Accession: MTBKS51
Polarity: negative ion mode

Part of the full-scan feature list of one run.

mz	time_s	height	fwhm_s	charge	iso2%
187.846	697	8.0e0	6	-	-
101.953	697	7.9e0	4	-	-
297.158	698	1.8e1	13	-	-
187.856	698	1.3e1	3	-	-
146.941	700	1.7e1	3	-	-
125.931	700	4.2e1	44	-	-
118.929	700	1.8e1	8	-	-
200.865	700	1.8e1	4	-	-
101.935	700	1.7e1	10	-	-
190.924	700	7.1e0	2	-	-
145.932	701	2.0e1	5	-	-
172.866	701	1.9e1	7	-	-
136.893	701	1.6e1	12	-	-
265.151	701	3.9e1	13	-	-
176.864	702	8.1e0	4	-	-
144.926	702	4.5e1	46	-	-
172.870	704	1.9e1	14	-	-
175.877	704	8.1e0	6	-	-
102.950	705	3.7e1	17	-	-
199.854	705	2.4e1	5	-	-
183.013	705	1.4e1	3	-	-
114.937	705	2.3e1	27	-	-
216.856	705	2.2e1	3	-	-
173.878	705	1.5e1	7	-	-
125.875	705	7.5e0	6	-	-
199.857	706	2.5e1	5	-	-
176.862	706	9.1e0	3	-	-
126.932	706	8.1e0	3	-	-
178.984	707	9.1e0	4	-	-
134.986	707	1.3e1	3	-	-
162.982	707	1.2e1	3	-	-
485.285	708	1.7e1	14	-	-
173.870	709	2.4e1	10	-	-
134.900	709	2.3e1	13	-	-
199.855	710	3.1e1	3	-	-
206.976	710	2.1e1	17	-	-
187.861	710	1.6e1	5	-	-
145.932	711	1.5e1	2	-	-
262.860	711	7.1e0	7	-	-
173.881	712	1.6e1	5	-	-
136.895	712	1.2e1	9	-	-
134.896	714	2.4e1	14	-	-
146.938	714	1.3e1	3	-	-
405.275	715	1.9e1	10	-	-
206.976	715	1.8e1	11	-	-
112.988	715	1.2e1	16	-	-
183.014	715	1.1e1	4	-	-
187.858	716	1.5e1	3	-	-
102.947	716	2.8e1	5	-	-
101.939	716	1.3e1	3	-	-
146.932	717	1.6e1	5	-	-
272.794	717	2.1e1	15	-	-
125.931	718	4.0e1	46	-	-
117.928	719	4.3e1	7	-	-
137.011	719	3.8e1	26	-	-
103.923	719	1.0e1	8	-	-
311.171	719	1.7e1	8	-	-
173.869	719	1.5e1	3	-	-
265.151	720	2.4e1	8	-	-
114.938	720	2.4e1	7	-	-
136.897	720	1.4e1	5	-	-
272.798	721	2.0e1	5	-	-
187.848	721	1.0e1	5	-	-
162.983	721	1.0e1	6	-	-
176.866	721	9.1e0	3	-	-
100.934	722	7.1e1	115	-	-
368.983	722	8.4e0	4	-	-
217.860	723	9.1e0	5	-	-
485.290	724	1.9e1	12	-	-
113.930	725	1.1e1	6	-	-
200.868	725	1.9e1	3	-	-
216.852	725	1.8e1	8	-	-
198.869	725	9.1e0	7	-	-
126.932	726	8.7e0	6	-	-
171.871	726	9.1e0	7	-	-
162.987	727	1.3e1	5	-	-
176.860	727	8.1e0	5	-	-
128.935	729	8.1e0	5	-	-
118.928	729	1.6e1	5	-	-
273.799	729	7.4e0	4	-	-
102.948	730	2.8e1	6	-	-
114.935	730	2.5e1	12	-	-
200.855	730	1.7e1	7	-	-
134.992	730	1.1e1	5	-	-
311.171	731	2.5e1	8	-	-
102.951	732	3.2e1	14	-	-
200.864	732	3.1e1	4	-	-
162.985	732	1.3e1	7	-	-
127.938	732	9.5e0	5	-	-
199.856	733	3.2e1	26	-	-
174.871	733	2.2e1	6	-	-
485.286	733	2.3e1	4	-	-
405.263	733	1.9e1	4	-	-
176.862	733	1.2e1	4	-	-
287.787	733	9.6e0	3	-	-
290.790	734	9.1e0	3	-	-
126.934	734	8.1e0	5	-	-
128.933	734	7.4e0	7	-	-
117.931	735	5.0e1	57	-	-
137.010	735	3.2e1	13	-	-
272.791	735	2.1e1	6	-	-
217.862	735	1.0e1	7	-	-
145.931	735	2.2e1	24	-	-
833.502	735	1.3e1	7	-	-
113.933	736	9.3e0	5	-	-
119.000	736	7.2e0	4	-	-
273.792	736	7.1e0	6	-	-
445.239	736	1.2e1	13	-	-
134.991	736	1.1e1	8	-	-
206.973	737	1.8e1	4	-	-
101.933	737	1.7e1	6	-	-
174.870	737	2.7e1	4	-	-
372.711	737	8.7e0	4	-	-
134.900	739	2.1e1	6	-	-
311.174	739	2.7e1	8	-	-
172.868	740	2.3e1	4	-	-
112.984	740	1.3e1	12	-	-
146.939	741	1.7e1	7	-	-
103.921	741	1.1e1	4	-	-
127.930	741	7.1e0	8	-	-
173.875	741	2.0e1	7	-	-
272.802	742	1.6e1	5	-	-
134.894	742	2.5e1	6	-	-
118.996	742	8.1e0	4	-	-
114.938	743	2.1e1	11	-	-
218.862	743	9.1e0	5	-	-
136.895	744	1.4e1	6	-	-
290.789	744	7.1e0	5	-	-
485.276	745	2.3e1	4	-	-
113.930	745	1.3e1	8	-	-
175.870	745	8.1e0	2	-	-
144.928	745	3.2e1	6	-	-
206.976	746	1.8e1	11	-	-
173.874	746	1.3e1	4	-	-
485.288	748	3.0e1	8	-	-
183.014	748	1.0e1	4	-	-
112.990	749	1.1e1	8	-	-
137.011	749	2.9e1	9	-	-
178.984	749	9.1e0	9	-	-
713.173	749	9.1e0	4	-	-
311.173	750	3.0e1	5	-	-
123.905	750	8.1e0	4	-	-
685.484	750	1.4e1	4	-	-
128.931	750	1.3e1	4	-	-
187.856	750	1.0e1	6	-	-
273.789	751	1.0e1	3	-	-
125.931	752	3.4e1	9	-	-
114.938	752	2.6e1	16	-	-
173.880	752	1.7e1	5	-	-
113.928	752	7.1e0	4	-	-
486.298	753	1.2e1	4	-	-
200.855	753	2.2e1	5	-	-
145.934	753	1.3e1	17	-	-
485.281	754	2.6e1	7	-	-
126.930	754	7.1e0	4	-	-
176.858	754	7.4e0	3	-	-
118.993	755	9.7e0	7	-	-
406.271	755	8.1e0	5	-	-
200.863	756	2.3e1	5	-	-
128.928	756	9.1e0	3	-	-
262.861	757	9.1e0	5	-	-
311.174	757	4.2e1	13	-	-
102.948	758	2.7e1	12	-	-
197.863	758	7.1e0	9	-	-
272.791	759	2.0e1	7	-	-
445.245	759	1.6e1	5	-	-
187.851	759	9.9e0	4	-	-
183.013	759	1.1e1	4	-	-
113.934	760	1.2e1	8	-	-
174.868	760	2.4e1	4	-	-
272.800	760	2.0e1	5	-	-
125.930	761	3.1e1	4	-	-
217.862	761	1.2e1	3	-	-
118.931	762	2.1e1	29	-	-
136.896	762	1.7e1	7	-	-
103.923	762	1.1e1	5	-	-
134.897	762	2.5e1	23	-	-
126.934	762	1.1e1	3	-	-
123.908	762	9.1e0	6	-	-
134.990	762	9.1e0	4	-	-
127.935	762	8.1e0	4	-	-
199.855	763	3.4e1	11	-	-
125.933	763	2.9e1	3	-	-
486.283	763	1.3e1	7	-	-
101.933	764	1.6e1	9	-	-
137.013	766	2.8e1	16	-	-
102.950	767	2.2e1	2	-	-
272.795	767	1.9e1	7	-	-
125.933	768	3.7e1	11	-	-
102.932	768	1.0e1	6	-	-
128.933	768	8.4e0	5	-	-
129.931	768	1.0e1	5	-	-
162.988	768	1.0e1	5	-	-
405.273	769	1.7e1	5	-	-
113.928	769	1.6e1	14	-	-
103.921	769	1.1e1	4	-	-
190.927	769	1.0e1	4	-	-
200.868	770	1.8e1	4	-	-
250.141	770	1.1e1	6	-	-
178.981	771	8.1e0	4	-	-
102.952	771	3.2e1	3	-	-
144.926	772	4.3e1	23	-	-
216.864	772	1.9e1	3	-	-
125.931	772	3.8e1	27	-	-
217.856	772	9.7e0	11	-	-
114.937	774	2.0e1	4	-	-
199.858	774	3.5e1	4	-	-
190.932	774	1.1e1	7	-	-
174.868	775	2.7e1	12	-	-
311.175	775	3.7e1	8	-	-
137.013	776	2.5e1	5	-	-
216.857	776	2.5e1	6	-	-
134.895	776	2.4e1	5	-	-
173.872	776	1.5e1	4	-	-
217.866	777	1.3e1	6	-	-
144.927	778	3.5e1	3	-	-
405.274	778	1.6e1	6	-	-
117.931	778	5.5e1	36	-	-
174.867	780	2.9e1	6	-	-
299.263	780	2.5e1	8	-	-
183.016	780	1.2e1	5	-	-
187.856	780	8.5e0	5	-	-
162.983	780	1.1e1	5	-	-
103.922	780	1.0e1	5	-	-
297.790	780	9.1e0	4	-	-
137.011	781	2.8e1	22	-	-
102.950	781	2.5e1	6	-	-
112.988	781	1.8e1	18	-	-
451.340	781	1.6e1	5	-	-
134.897	782	2.5e1	6	-	-
114.942	782	1.8e1	5	-	-
136.892	782	1.2e1	6	-	-
101.938	783	2.5e1	4	-	-
142.944	783	8.1e0	3	-	-
637.142	783	7.1e0	5	-	-
263.171	784	1.9e1	4	-	-
300.268	784	1.0e1	5	-	-
190.935	784	8.1e0	3	-	-
145.930	785	1.2e1	10	-	-
692.533	786	1.2e1	6	-	-
834.507	786	8.1e0	4	-	-
200.861	786	2.5e1	17	-	-
172.867	786	1.6e1	5	-	-
199.852	787	3.4e1	10	-	-
146.933	787	1.8e1	7	-	-
100.936	788	7.1e1	3	-	-
481.264	788	8.5e0	5	-	-
188.866	788	8.1e0	4	-	-
102.936	789	1.7e1	6	-	-
518.957	789	1.3e1	4	-	-
134.898	789	2.7e1	5	-	-
114.939	790	2.9e1	24	-	-
486.285	790	2.8e1	3	-	-
174.871	790	2.3e1	9	-	-
134.990	790	1.0e1	10	-	-
144.924	791	4.1e1	12	-	-
692.550	791	9.4e0	3	-	-
173.877	792	1.3e1	5	-	-
833.524	792	1.7e1	2	-	-
118.932	793	1.8e1	5	-	-
126.938	793	9.1e0	4	-	-
201.861	793	1.1e1	9	-	-
299.264	794	1.6e1	5	-	-
128.931	794	9.1e0	4	-	-
216.859	794	1.8e1	4	-	-
112.985	794	1.2e1	5	-	-
834.550	794	9.1e0	3	-	-
486.293	795	3.5e1	4	-	-
102.947	795	3.0e1	5	-	-
167.872	795	7.9e0	6	-	-
206.972	796	9.3e0	4	-	-
270.868	796	9.1e0	7	-	-
172.869	796	1.6e1	5	-	-
197.860	796	9.1e0	6	-	-
102.953	797	2.5e1	4	-	-
117.929	798	5.0e1	8	-	-
174.865	798	2.7e1	5	-	-
134.900	798	2.0e1	8	-	-
145.928	799	1.4e1	4	-	-
176.864	799	1.1e1	2	-	-
199.856	799	3.3e1	5	-	-
101.932	799	2.1e1	10	-	-
451.331	799	1.8e1	5	-	-
112.991	799	1.5e1	5	-	-
518.964	800	1.9e1	7	-	-
645.546	800	9.1e0	2	-	-
118.930	800	1.9e1	6	-	-
128.928	800	7.7e0	4	-	-
206.977	801	1.2e1	7	-	-
113.928	802	1.5e1	5	-	-
183.016	802	9.4e0	8	-	-
683.542	802	9.1e0	6	-	-
172.866	803	1.8e1	10	-	-
112.986	803	1.3e1	5	-	-
118.996	803	8.1e0	3	-	-
144.925	803	4.0e1	17	-	-
200.856	803	2.8e1	6	-	-
176.862	803	1.5e1	9	-	-
127.930	804	9.9e0	8	-	-
129.940	805	7.1e0	4	-	-
272.798	805	1.8e1	4	-	-
145.932	805	1.4e1	8	-	-
200.862	806	2.2e1	3	-	-
486.285	806	3.2e1	3	-	-
641.420	806	1.3e1	3	-	-
272.789	807	1.7e1	7	-	-
451.344	807	2.1e1	4	-	-
101.935	807	1.6e1	4	-	-
201.856	807	1.2e1	5	-	-
199.856	808	4.8e1	11	-	-
465.331	809	2.0e1	3	-	-
697.493	809	1.2e1	3	-	-
429.804	809	1.1e1	4	-	-
125.931	810	3.5e1	27	-	-
187.858	810	1.0e1	7	-	-
112.987	811	1.7e1	11	-	-
102.933	811	1.3e1	8	-	-
285.794	811	7.1e0	4	-	-
136.893	812	1.4e1	4	-	-
833.510	812	1.4e1	7	-	-
146.945	812	1.3e1	6	-	-
200.864	813	3.0e1	5	-	-
486.296	813	3.9e1	7	-	-
713.173	813	1.1e1	5	-	-
199.852	814	4.0e1	6	-	-
216.855	814	2.1e1	6	-	-
593.155	814	9.1e0	6	-	-
339.202	814	9.1e0	6	-	-
637.273	815	8.1e0	4	-	-
518.988	816	1.1e1	4	-	-
486.285	817	3.5e1	4	-	-
172.869	817	2.0e1	10	-	-
134.900	817	3.0e1	4	-	-
118.932	817	1.8e1	11	-	-
113.932	817	1.3e1	5	-	-
572.422	817	8.1e0	5	-	-
144.927	818	4.7e1	9	-	-
199.857	818	4.3e1	4	-	-
641.426	818	1.2e1	3	-	-
518.981	818	7.1e0	5	-	-
201.859	818	8.1e0	3	-	-
457.784	818	7.5e0	6	-	-
713.183	819	1.1e1	4	-	-
692.536	820	1.5e1	4	-	-
311.171	820	1.4e1	7	-	-
216.860	820	2.3e1	4	-	-
465.349	821	2.8e1	7	-	-
197.863	821	9.6e0	5	-	-
542.727	821	9.1e0	7	-	-
344.864	821	9.1e0	4	-	-
287.788	823	8.5e0	9	-	-
112.989	825	1.6e1	6	-	-
451.343	826	3.2e1	7	-	-
113.929	826	1.7e1	9	-	-
486.291	827	3.1e1	4	-	-
174.867	827	2.7e1	25	-	-
405.277	827	1.4e1	5	-	-
176.861	828	1.5e1	4	-	-
699.506	828	9.5e0	3	-	-
627.654	828	8.2e0	3	-	-
200.864	829	2.8e1	7	-	-
114.939	829	2.6e1	7	-	-
737.412	829	1.0e1	4	-	-
645.377	829	7.1e0	6	-	-
692.549	831	1.8e1	4	-	-
145.929	831	1.3e1	5	-	-
713.196	831	1.2e1	7	-	-
198.868	831	9.1e0	8	-	-
711.540	831	8.5e0	4	-	-
128.927	831	1.4e1	5	-	-
184.867	832	1.0e1	8	-	-
113.931	833	1.9e1	3	-	-
183.861	833	1.1e1	9	-	-
486.290	834	2.1e1	4	-	-
197.858	834	1.5e1	3	-	-
176.856	834	1.1e1	4	-	-
697.492	834	2.2e1	7	1	-
437.337	835	1.5e1	10	-	-
183.009	835	9.3e0	4	-	-
101.935	836	2.8e1	18	-	-
693.534	836	1.2e1	5	-	-
127.936	836	1.1e1	5	-	-
485.289	836	6.1e1	28	-	-
136.895	836	1.4e1	6	-	-
202.932	836	8.1e0	8	-	-
465.341	837	3.2e1	4	-	-
134.898	837	3.0e1	6	-	-
112.990	837	1.8e1	8	-	-
172.867	837	1.7e1	5	-	-
288.795	837	1.0e1	2	-	-
451.341	838	3.1e1	6	-	-
200.858	838	2.8e1	11	-	-
137.010	838	2.5e1	8	-	-
699.493	838	1.5e1	3	-	-
518.974	838	1.0e1	2	-	-
901.691	838	1.2e1	6	-	-
684.528	839	1.1e1	5	-	-
925.246	839	9.1e0	5	-	-
102.937	840	1.8e1	4	-	-
645.543	840	1.7e1	3	-	-
